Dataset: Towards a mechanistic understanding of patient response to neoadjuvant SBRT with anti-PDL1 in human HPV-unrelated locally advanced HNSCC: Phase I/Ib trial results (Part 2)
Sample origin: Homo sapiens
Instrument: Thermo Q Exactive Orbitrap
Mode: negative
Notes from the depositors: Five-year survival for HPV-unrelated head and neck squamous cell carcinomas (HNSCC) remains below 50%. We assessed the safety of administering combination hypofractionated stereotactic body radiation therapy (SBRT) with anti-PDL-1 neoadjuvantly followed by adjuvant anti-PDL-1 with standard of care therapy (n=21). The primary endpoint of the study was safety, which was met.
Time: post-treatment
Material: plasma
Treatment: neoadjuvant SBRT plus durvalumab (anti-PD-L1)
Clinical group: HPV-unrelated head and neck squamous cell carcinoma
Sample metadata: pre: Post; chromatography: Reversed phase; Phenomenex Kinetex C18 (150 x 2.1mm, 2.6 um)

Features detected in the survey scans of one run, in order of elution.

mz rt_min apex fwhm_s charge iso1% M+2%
450.944 0.77 3.8e4 2 - - -
534.905 0.77 3.6e4 2 - - -
466.917 0.77 3.5e4 2 - - -
416.920 0.77 3.3e4 2 - - -
464.959 0.77 2.8e4 2 - - -
412.946 0.77 2.5e4 2 - - -
482.948 0.77 2.2e4 2 - - -
550.878 0.77 2.2e4 2 - - -
328.984 0.77 1.9e4 2 - - -
181.009 0.78 1.7e5 4 - - -
302.969 0.78 1.3e5 3 - - -
386.930 0.78 4.8e4 3 - - -
171.001 0.78 3.7e4 7 - - -
278.924 0.78 3.5e4 3 - - -
216.031 0.78 3.3e4 4 - - -
520.889 0.78 3.2e4 2 - - -
334.917 0.78 3.2e4 3 - - -
130.956 0.78 3.1e4 7 - - -
348.933 0.78 3.1e4 4 - - -
436.928 0.78 2.9e4 3 - - -
196.983 0.78 2.9e4 4 - - -
468.876 0.78 2.7e4 2 - - -
506.873 0.78 2.5e4 2 - - -
536.863 0.78 2.2e4 2 - - -
286.937 0.79 1.8e5 2 - - -
220.965 0.79 1.7e5 3 - - -
302.911 0.79 1.5e5 2 - - -
234.981 0.79 1.5e5 3 - - -
248.939 0.79 1.4e5 3 - - -
300.953 0.79 1.2e5 3 - - -
288.953 0.79 1.1e5 3 - - -
316.927 0.79 1.1e5 3 - - -
128.979 0.79 9.4e4 3 - - -
318.943 0.79 8.6e4 3 - - -
208.921 0.79 8.5e4 4 - - -
370.899 0.79 8.5e4 2 - - -
368.940 0.79 8.4e4 3 - - -
236.939 0.79 7.7e4 2 - - -
384.915 0.79 7.6e4 2 - - -
342.904 0.79 7.4e4 2 - - -
354.925 0.79 7.4e4 3 - - -
326.930 0.79 6.8e4 2 - - -
168.951 0.79 6.7e4 4 - - -
304.927 0.79 6.7e4 2 - - -
250.955 0.79 6.1e4 3 - - -
314.969 0.79 6.0e4 3 - - -
94.924 0.79 5.8e4 6 - - -
187.097 0.79 5.4e4 3 - - -
246.981 0.79 5.3e4 4 - - -
142.995 0.79 5.2e4 5 - - -
182.967 0.79 5.1e4 4 - - -
452.902 0.79 5.0e4 3 - - -
292.882 0.79 4.8e4 3 - - -
318.885 0.79 4.8e4 3 - - -
340.945 0.79 4.2e4 2 - - -
330.943 0.79 4.2e4 3 - - -
262.955 0.79 4.0e4 4 - - -
276.908 0.79 4.0e4 3 - - -
398.931 0.79 3.8e4 3 - - -
410.891 0.79 3.7e4 2 - - -
144.953 0.79 3.7e4 4 - - -
142.948 0.79 3.6e4 4 - - -
254.926 0.79 3.6e4 5 - - -
422.912 0.79 3.6e4 2 - - -
356.920 0.79 3.5e4 3 - - -
386.873 0.79 3.4e4 2 - - -
438.886 0.79 3.4e4 2 - - -
210.936 0.79 3.4e4 2 - - -
332.901 0.79 3.2e4 3 - - -
400.888 0.79 3.1e4 2 - - -
454.860 0.79 3.0e4 2 - - -
264.914 0.79 3.0e4 3 - - -
372.914 0.79 3.0e4 2 - - -
356.941 0.79 2.9e4 2 - - -
270.900 0.79 2.8e4 3 - - -
292.940 0.79 2.8e4 3 - - -
269.088 0.79 2.7e4 2 - - -
424.907 0.79 2.6e4 2 - - -
320.901 0.79 2.5e4 2 - - -
394.917 0.79 2.5e4 2 - - -
426.865 0.79 2.4e4 2 - - -
146.982 0.79 2.3e4 3 - - -
290.924 0.79 2.2e4 3 - - -
186.938 0.79 2.2e4 6 - - -
408.933 0.79 2.1e4 2 - - -
226.892 0.79 2.1e4 3 - - -
392.902 0.79 2.1e4 2 - - -
138.999 0.79 2.0e4 4 - - -
476.862 0.79 2.0e4 2 - - -
176.983 0.79 2.0e4 16 - - -
182.031 0.79 1.8e4 5 - - -
414.904 0.79 1.8e4 2 - - -
158.969 0.79 1.8e4 5 - - -
284.916 0.79 1.7e4 3 - - -
88.976 0.79 1.6e4 3 - - -
372.894 0.79 1.6e4 2 - - -
120.926 0.79 1.5e4 3 - - -
308.857 0.79 1.5e4 2 - - -
346.917 0.79 1.4e4 2 - - -
246.960 0.79 1.4e4 4 - - -
